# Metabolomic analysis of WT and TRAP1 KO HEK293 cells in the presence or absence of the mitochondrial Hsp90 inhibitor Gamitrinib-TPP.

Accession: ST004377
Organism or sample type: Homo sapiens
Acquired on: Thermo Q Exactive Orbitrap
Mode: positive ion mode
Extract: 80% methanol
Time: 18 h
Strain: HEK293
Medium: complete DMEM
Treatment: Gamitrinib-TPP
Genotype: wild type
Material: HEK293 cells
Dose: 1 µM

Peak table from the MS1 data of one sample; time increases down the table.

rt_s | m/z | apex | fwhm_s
439 | 298.061 | 2.9e4 | 5
439 | 367.059 | 2.0e4 | 10
440 | 204.115 | 2.0e5 | 15
440 | 186.112 | 1.9e5 | 16
440 | 202.107 | 1.5e5 | 14
440 | 269.088 | 1.3e5 | 14
440 | 368.055 | 6.6e4 | 15
440 | 332.096 | 6.5e4 | 11
440 | 395.164 | 6.2e4 | 11
440 | 96.056 | 4.5e4 | 6
440 | 119.083 | 4.3e4 | 14
440 | 417.158 | 4.0e4 | 9
440 | 389.160 | 3.0e4 | 7
440 | 164.143 | 2.3e4 | 18
440 | 354.285 | 2.1e4 | 13
440 | 272.150 | 2.1e4 | 12
440 | 127.112 | 2.1e4 | 246
440 | 416.056 | 2.1e4 | 35
440 | 209.102 | 1.9e4 | 11
440 | 221.115 | 1.9e4 | 9
441 | 176.139 | 2.0e5 | 16
441 | 209.092 | 7.1e4 | 15
441 | 204.139 | 4.9e4 | 11
441 | 235.165 | 4.0e4 | 9
441 | 483.192 | 3.7e4 | 7
441 | 349.059 | 2.9e4 | 15
441 | 319.079 | 2.1e4 | 32
443 | 156.042 | 1.3e5 | 15
443 | 305.124 | 6.9e4 | 18
443 | 299.091 | 5.6e4 | 12
443 | 280.055 | 5.5e4 | 12
443 | 304.074 | 4.9e4 | 11
443 | 346.084 | 4.3e4 | 12
443 | 283.114 | 3.8e4 | 11
443 | 340.068 | 3.7e4 | 10
443 | 244.932 | 3.7e4 | 43
443 | 304.008 | 2.5e4 | 21
443 | 186.185 | 2.2e4 | 13
443 | 505.174 | 2.2e4 | 6
443 | 327.077 | 2.2e4 | 6
